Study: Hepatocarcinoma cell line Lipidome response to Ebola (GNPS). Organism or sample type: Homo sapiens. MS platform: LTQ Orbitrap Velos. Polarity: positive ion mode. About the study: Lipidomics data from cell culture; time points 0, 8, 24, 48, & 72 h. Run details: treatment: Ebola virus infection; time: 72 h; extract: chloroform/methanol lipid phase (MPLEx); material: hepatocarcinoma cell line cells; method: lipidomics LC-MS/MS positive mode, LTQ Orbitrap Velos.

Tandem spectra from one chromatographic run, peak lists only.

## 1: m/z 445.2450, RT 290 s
strong (>30%): 427.388 428.318
medium (5-30%): 183.150 255.200 325.267 357.387 381.375 385.392 387.403 401.032 409.389 410.327 429.193 436.803

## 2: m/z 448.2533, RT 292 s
strong (>30%): 318.164 353.305 391.159 392.190 430.400 431.216
medium (5-30%): 99.130 115.053 123.082 157.111 169.134 354.221 413.246 429.374

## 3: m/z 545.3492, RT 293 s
strong (>30%): 527.463 528.428
medium (5-30%): 181.112 281.241 357.344 415.327 447.159 457.330 469.391 485.317 487.348 501.510 510.357 526.496

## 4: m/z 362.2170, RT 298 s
strong (>30%): 344.406 345.308
medium (5-30%): 99.045 101.092 111.105 113.043 115.060 141.107 157.189 171.183 181.152 232.248 327.068
weak (<5%): 271.103

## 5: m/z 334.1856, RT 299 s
strong (>30%): 97.062 101.065 169.149 316.311 317.131
medium (5-30%): 99.136 109.105 113.101 115.066 155.141 157.203 167.191 171.177 315.364

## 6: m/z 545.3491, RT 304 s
strong (>30%): 415.286 510.253 527.363 528.281 545.355
medium (5-30%): 295.197 325.202 355.292 447.230 457.352 468.307 485.327 509.366 526.376

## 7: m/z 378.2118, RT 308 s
strong (>30%): 99.067 113.097 115.107 141.136 157.118 360.311 361.194
medium (5-30%): 95.096 101.093 111.138 123.020 248.065 332.406 359.288

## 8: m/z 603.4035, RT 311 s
strong (>30%): 545.319
medium (5-30%): 585.416 586.434
weak (<5%): 543.190 568.394

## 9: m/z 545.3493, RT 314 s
strong (>30%): 526.526 527.418 528.370
medium (5-30%): 283.117 342.270 355.195 357.193 415.292 429.276 468.305 487.436 499.320 501.685 510.314

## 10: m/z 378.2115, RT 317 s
strong (>30%): 99.099 113.136 115.121 123.162 141.143 157.139 248.097 359.362 360.308 361.218
medium (5-30%): 95.096 131.079 322.276 343.226

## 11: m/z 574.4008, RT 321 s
strong (>30%): 539.287 556.468 557.442
medium (5-30%): 123.138 369.083 401.332 444.327 485.259 497.440 515.412 521.360 523.436 538.346 555.501

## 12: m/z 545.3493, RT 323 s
strong (>30%): 355.233 399.333 413.140 485.244 487.493 527.547 528.500
medium (5-30%): 190.969 209.175 349.110 403.349 405.453 429.274 445.287

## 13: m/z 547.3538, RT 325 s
strong (>30%): 362.298 529.393 530.447 547.360
medium (5-30%): 361.332 417.268 459.382 487.424 501.492 511.306 528.317
weak (<5%): 473.289 483.322 485.335

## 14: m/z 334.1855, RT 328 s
strong (>30%): 97.052 101.124 169.117 171.223 316.263 317.185
medium (5-30%): 99.117 113.093 115.133 123.071 149.099 157.168 167.213 299.204

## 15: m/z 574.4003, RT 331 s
strong (>30%): 556.465 557.349
medium (5-30%): 401.176 539.351 555.573
weak (<5%): 271.336 369.239 371.233 444.318 479.324 487.319 497.329 499.254 538.403

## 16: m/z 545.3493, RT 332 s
strong (>30%): 239.217 271.018 328.019 335.249 338.195 345.173 413.182 457.180 469.502 485.435 499.444 501.112 527.525 528.421

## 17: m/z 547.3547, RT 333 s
strong (>30%): 529.371 530.331
medium (5-30%): 362.294 405.239 417.323 459.376 485.499 487.223 488.258 489.349 501.445 503.184 511.433 528.451

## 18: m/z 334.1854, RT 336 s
strong (>30%): 97.120 171.208 316.300 317.228
medium (5-30%): 99.104 101.109 113.125 115.127 155.107 157.167 167.150 169.219 274.253 299.264

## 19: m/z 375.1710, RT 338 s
strong (>30%): 263.047 319.109 375.172

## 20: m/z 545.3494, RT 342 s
strong (>30%): 457.350 487.495 501.569 510.396 527.403 528.450
medium (5-30%): 265.169 354.201 355.265 358.072 391.366 467.991 485.397 526.589

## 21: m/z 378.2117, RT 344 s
strong (>30%): 99.021 101.119 111.078 113.087 115.144 123.146 141.096 157.157 248.109 321.137 322.113 359.412 360.348 361.220

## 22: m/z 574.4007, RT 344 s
strong (>30%): 539.443 556.490 557.412
medium (5-30%): 325.231 443.412 444.303 479.384 481.466 497.382 513.451 515.366 516.444 538.497 555.535

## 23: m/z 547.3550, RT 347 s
strong (>30%): 547.353
medium (5-30%): 184.796 186.119 231.075 444.976 480.322

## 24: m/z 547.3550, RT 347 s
strong (>30%): 529.274 530.344
medium (5-30%): 359.257 362.351 415.210 417.241 459.126 485.558 486.487 487.363 488.445 489.391 503.273 511.599

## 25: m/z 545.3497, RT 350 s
strong (>30%): 301.175 355.348 457.480 527.586 528.472
medium (5-30%): 229.084 282.944 325.200 357.177 427.678 453.365 463.285 486.457 510.290

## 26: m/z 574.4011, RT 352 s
strong (>30%): 539.357 556.585 557.448
medium (5-30%): 255.322 297.277 329.176 401.454 444.350 488.339 497.475 499.393 521.422 523.567 555.578

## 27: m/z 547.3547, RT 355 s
strong (>30%): 529.420 530.451 538.241
medium (5-30%): 417.364 459.323 475.370 487.463 488.409 489.320 501.477 511.395 512.374 528.536 538.964

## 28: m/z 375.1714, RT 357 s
strong (>30%): 319.110 375.173
medium (5-30%): 263.047

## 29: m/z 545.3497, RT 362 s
strong (>30%): 423.198 499.468 509.506 510.304 526.488 527.509 528.457
medium (5-30%): 154.124 209.087 245.144 342.276 357.365 359.986 433.447

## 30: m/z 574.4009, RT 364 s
strong (>30%): 444.391 487.521 539.473 555.677 556.588 557.470
medium (5-30%): 195.095 347.410 389.291 427.507 431.480 469.183 488.326 515.538

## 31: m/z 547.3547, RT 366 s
strong (>30%): 487.401 488.392 529.407 530.461
medium (5-30%): 301.287 334.939 417.381 431.373 459.364 484.541 485.507 489.428 503.475 528.427

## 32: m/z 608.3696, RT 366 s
strong (>30%): 122.081
medium (5-30%): 104.070
weak (<5%): 99.044

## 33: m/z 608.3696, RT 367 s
strong (>30%): 478.326 547.488 589.523 590.487 591.454
medium (5-30%): 221.257 248.168 435.403 477.417 545.627 548.461 549.468 551.389 573.526

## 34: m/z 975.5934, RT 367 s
strong (>30%): 375.214 376.213 431.319 432.282 487.353 488.377 489.359
medium (5-30%): 263.078 319.147 320.141 377.215 433.280
weak (<5%): 264.053 321.172

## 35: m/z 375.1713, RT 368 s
strong (>30%): 263.047 319.110 375.173

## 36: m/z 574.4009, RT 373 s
strong (>30%): 539.512 555.511 556.477 557.400
medium (5-30%): 155.174 169.134 219.203 401.440 444.431 481.080 485.261 497.300 515.541 516.395

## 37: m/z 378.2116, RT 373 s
strong (>30%): 99.059 111.061 113.073 115.124 123.087 157.170 248.026 289.354 321.163 322.186 359.352 360.336 361.250
medium (5-30%): 318.288

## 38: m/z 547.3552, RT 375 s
strong (>30%): 529.387 530.436
medium (5-30%): 169.099 347.198 417.329 443.340 459.407 487.351 489.378 491.238 511.319 512.284 528.461 538.401

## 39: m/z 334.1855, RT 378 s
strong (>30%): 316.219 317.181
medium (5-30%): 99.112 111.119 113.070 115.125 153.119 157.106 167.161 169.173 171.109 298.363 299.332 306.297

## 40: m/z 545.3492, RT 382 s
strong (>30%): 527.419 528.458
medium (5-30%): 215.210 255.294 329.203 355.320 372.356 415.352 447.186 457.499 485.425 487.522 509.523 510.516

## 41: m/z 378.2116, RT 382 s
strong (>30%): 99.027 109.126 113.087 123.006 157.159 248.159 359.259 360.284 361.326
medium (5-30%): 97.133 101.129 111.126 115.157 141.096

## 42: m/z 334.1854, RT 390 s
strong (>30%): 101.100 171.153 316.245 317.259
medium (5-30%): 115.120 139.066 149.125 157.177 167.149 169.146 204.155 213.272 274.283 299.229

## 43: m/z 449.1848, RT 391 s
strong (>30%): 243.010
medium (5-30%): 146.998 417.142
weak (<5%): 117.015 151.088 165.034 210.994 213.014 299.177 361.209 371.307 430.316 431.319

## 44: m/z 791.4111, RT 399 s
strong (>30%): 199.145 343.247 716.511
medium (5-30%): 201.130 645.419 647.487 773.606
weak (<5%): 197.136 268.259 570.341 574.369 690.514 759.598 774.612

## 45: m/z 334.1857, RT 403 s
strong (>30%): 316.197 317.172
medium (5-30%): 97.079 99.082 101.105 109.107 113.114 115.145 119.121 141.135 149.099 167.174 169.078 171.130

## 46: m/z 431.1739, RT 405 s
strong (>30%): 271.198 335.186 375.094
medium (5-30%): 159.150 215.132 241.202 243.132 279.073 319.035 353.161 413.293
weak (<5%): 213.210 223.109 414.354

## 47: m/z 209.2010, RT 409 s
strong (>30%): 149.050 167.048 191.054
medium (5-30%): 151.116 163.119
weak (<5%): 109.096 113.076 121.097 139.083 166.095

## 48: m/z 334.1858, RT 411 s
strong (>30%): 119.086 120.089 213.241
medium (5-30%): 212.238

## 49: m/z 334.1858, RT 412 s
strong (>30%): 119.056 120.074 212.253 213.262
medium (5-30%): 214.231
weak (<5%): 91.088 117.157 121.026 215.242 298.297 316.342 317.233

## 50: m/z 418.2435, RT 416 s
strong (>30%): 363.174 401.314
medium (5-30%): 123.094 331.326 345.256 359.295 361.112 373.395 383.390 391.407 400.461 402.211
weak (<5%): 317.221 357.340

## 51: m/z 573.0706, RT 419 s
strong (>30%): 555.440
medium (5-30%): 283.278 327.240 387.333 441.225 443.368 485.345 513.403 515.436 517.201 537.413 554.490 556.363 563.947

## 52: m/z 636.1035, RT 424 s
strong (>30%): 184.074
medium (5-30%): 94.858 113.059 125.857 127.075 185.077 229.828 414.176 442.967 470.429 531.141 536.629 573.077

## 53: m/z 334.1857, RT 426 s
strong (>30%): 101.065 316.241 317.268
medium (5-30%): 97.093 109.037 113.135 115.126 136.167 137.139 149.131 157.053 169.132 171.203 213.249

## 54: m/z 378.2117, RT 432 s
strong (>30%): 99.101 115.059 248.145 360.409 361.237
medium (5-30%): 101.112 109.117 113.130 123.038 141.111 157.182 289.285 334.405 343.123

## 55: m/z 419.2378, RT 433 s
strong (>30%): 363.191 401.331
medium (5-30%): 123.162 305.160 331.294 357.302 359.271 361.296 373.372 375.306 383.327 384.310 400.294 402.212

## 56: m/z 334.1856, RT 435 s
strong (>30%): 119.086 120.089
medium (5-30%): 212.238 213.241
weak (<5%): 121.092 214.256 215.257

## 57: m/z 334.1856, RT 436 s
strong (>30%): 119.070 120.074 212.237
medium (5-30%): 214.239 215.258 316.358
weak (<5%): 91.106 99.129 121.116 157.180 216.215 275.167 299.304 317.351

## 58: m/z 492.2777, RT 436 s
strong (>30%): 403.336 473.382 474.347 475.236
medium (5-30%): 113.060 123.029 157.080 362.216 404.325 429.354 432.266 433.364 434.287 483.841

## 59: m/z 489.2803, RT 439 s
strong (>30%): 109.101 111.044 123.081 123.117 133.087 135.116 137.096 181.085 281.072 401.337 427.355 433.211 446.224 471.380

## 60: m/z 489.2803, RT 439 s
strong (>30%): 471.438
medium (5-30%): 123.155 401.407 427.511 429.345 431.219 433.293 443.427 445.261 453.449 454.358 470.471 472.383 480.823

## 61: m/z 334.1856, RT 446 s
strong (>30%): 119.085 120.089
medium (5-30%): 212.237 213.241 264.123 316.286
weak (<5%): 97.065 214.255 215.258 316.197

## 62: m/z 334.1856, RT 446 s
strong (>30%): 119.140 120.109 316.292 317.254
medium (5-30%): 97.066 113.123 149.121 157.028 169.168 171.127 264.301 298.345 299.272 306.280

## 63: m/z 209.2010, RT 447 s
strong (>30%): 149.050 167.058 191.065
medium (5-30%): 151.185 163.200
weak (<5%): 100.139 113.063 123.071 135.178 137.168 153.200 173.188 181.192

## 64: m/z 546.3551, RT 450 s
strong (>30%): 184.080 528.405
medium (5-30%): 489.327 529.405
weak (<5%): 125.065 469.367 486.339 487.471 490.299 511.361

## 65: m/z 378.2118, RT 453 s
strong (>30%): 113.045 321.100 322.035 360.280
medium (5-30%): 97.124 101.102 115.103 123.071 141.099 157.130 248.229 318.265 359.382 361.246

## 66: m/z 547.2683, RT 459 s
strong (>30%): 104.107 184.073
medium (5-30%): 185.077
weak (<5%): 105.110 125.000 133.086 146.982 258.109 487.270 528.344 529.345

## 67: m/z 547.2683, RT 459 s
strong (>30%): 184.087 528.403 529.396
medium (5-30%): 487.338 530.378
weak (<5%): 185.029 339.265 417.276 459.435 486.105 488.334 489.283 501.509 511.228

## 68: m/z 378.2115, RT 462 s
strong (>30%): 97.131 99.099 115.084 141.040 322.110 360.386 361.284
medium (5-30%): 113.098 123.100 137.177 157.090 280.182 318.249 321.167

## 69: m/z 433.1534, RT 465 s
strong (>30%): 335.174 377.080
medium (5-30%): 215.139 223.033 245.009 271.250 279.110 321.110
weak (<5%): 159.149 205.082 213.189 243.237 313.177 415.371

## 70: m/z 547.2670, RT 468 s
strong (>30%): 528.429 529.385
medium (5-30%): 184.074 417.295 459.316 487.247 491.131 511.370 530.455
weak (<5%): 403.338 488.363 489.409 501.443 503.322

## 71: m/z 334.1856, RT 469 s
strong (>30%): 155.148 316.355 317.297
medium (5-30%): 119.043 139.137 141.182 145.187 169.127 171.198 274.111 276.289 278.757 306.370 315.290

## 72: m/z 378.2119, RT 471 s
strong (>30%): 99.051 113.094 115.069 157.071 359.398 360.318 361.262
medium (5-30%): 97.052 101.076 111.118 123.121 141.139 195.203 248.129

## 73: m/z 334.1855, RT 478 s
strong (>30%): 97.083 149.169 171.094 298.212 317.326
medium (5-30%): 119.144 157.157 165.170 169.078 204.192 240.155 250.122 274.277 299.194

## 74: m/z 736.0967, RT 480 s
strong (>30%): 719.099
weak (<5%): 605.269 717.604

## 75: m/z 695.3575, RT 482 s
strong (>30%): 686.778
medium (5-30%): 236.927 437.343 508.484 549.400 607.508 635.409 637.545 639.313 652.720 656.860 659.152 677.456
weak (<5%): 356.806

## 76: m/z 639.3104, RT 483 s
strong (>30%): 527.186 582.246 583.249
medium (5-30%): 393.087 394.090 395.092 526.184 639.312
weak (<5%): 337.023 338.028 470.121 471.124 525.177 581.243

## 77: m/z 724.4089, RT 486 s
strong (>30%): 638.437 671.637 689.680 706.472 707.711
medium (5-30%): 379.338 507.539 566.377 594.474 635.540 649.736 650.520 663.522 666.511

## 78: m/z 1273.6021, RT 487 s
strong (>30%): 581.243
medium (5-30%): 138.015 149.948 279.271 302.249 337.028 367.986 393.087 469.093 525.187 630.575 637.305 678.975 1254.291

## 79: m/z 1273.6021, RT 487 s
strong (>30%): 581.301 637.407
medium (5-30%): 525.226
weak (<5%): 337.138 469.114

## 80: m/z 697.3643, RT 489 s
strong (>30%): 637.442
medium (5-30%): 523.465 567.492 636.825 638.475 659.378 660.435 678.546 679.592 680.602
weak (<5%): 453.365 565.503 623.479 639.603

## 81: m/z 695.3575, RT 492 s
strong (>30%): 425.208 451.323 481.308 507.293 565.479 621.538 635.186 637.487 677.538 687.015
medium (5-30%): 305.136 349.080 377.282 393.388

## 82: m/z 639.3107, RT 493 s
strong (>30%): 583.249
medium (5-30%): 394.090 395.091 526.184 527.187 582.246 639.312
weak (<5%): 337.021 338.028 339.031 393.087 470.116 471.124 525.169

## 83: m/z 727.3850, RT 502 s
strong (>30%): 613.269 669.332 727.384
medium (5-30%): 123.042 184.074 369.183
weak (<5%): 137.058 181.083 195.100 223.094 237.110 253.104 557.208 670.337

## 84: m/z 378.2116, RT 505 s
strong (>30%): 97.095 99.121 115.096 156.939 248.220 360.414 361.198
medium (5-30%): 95.096 101.096 109.140 123.135 155.184 314.956 343.124

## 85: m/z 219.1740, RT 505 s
strong (>30%): 158.987 177.089 201.116
medium (5-30%): 109.082 123.111 161.111 173.175 175.138 178.004 191.235 203.211
weak (<5%): 105.145 111.121 160.106

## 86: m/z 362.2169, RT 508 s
strong (>30%): 241.293 344.337 345.190
medium (5-30%): 97.089 99.106 101.140 113.047 115.107 119.101 123.122 141.175 157.021 181.227 327.223

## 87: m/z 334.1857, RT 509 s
strong (>30%): 99.032 101.122 157.111 171.194 316.288 317.173
medium (5-30%): 115.113 123.162 149.065 151.139 169.073 222.972 274.293 299.284

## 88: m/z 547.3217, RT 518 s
strong (>30%): 529.465 530.391
medium (5-30%): 415.238 417.125 433.471 447.390 459.482 485.494 487.382 489.508 503.252 511.492 512.423 528.779

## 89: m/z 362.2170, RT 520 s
strong (>30%): 119.086 120.089 241.272
medium (5-30%): 240.269 243.288

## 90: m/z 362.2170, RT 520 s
strong (>30%): 119.062 120.079 240.299 243.306
medium (5-30%): 91.089
weak (<5%): 92.107 117.098 121.102 244.296 343.334 344.298

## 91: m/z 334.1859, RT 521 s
strong (>30%): 97.131 169.158 316.295 317.209
medium (5-30%): 99.137 101.105 113.153 115.143 149.106 157.175 167.186 171.034 274.192 299.257
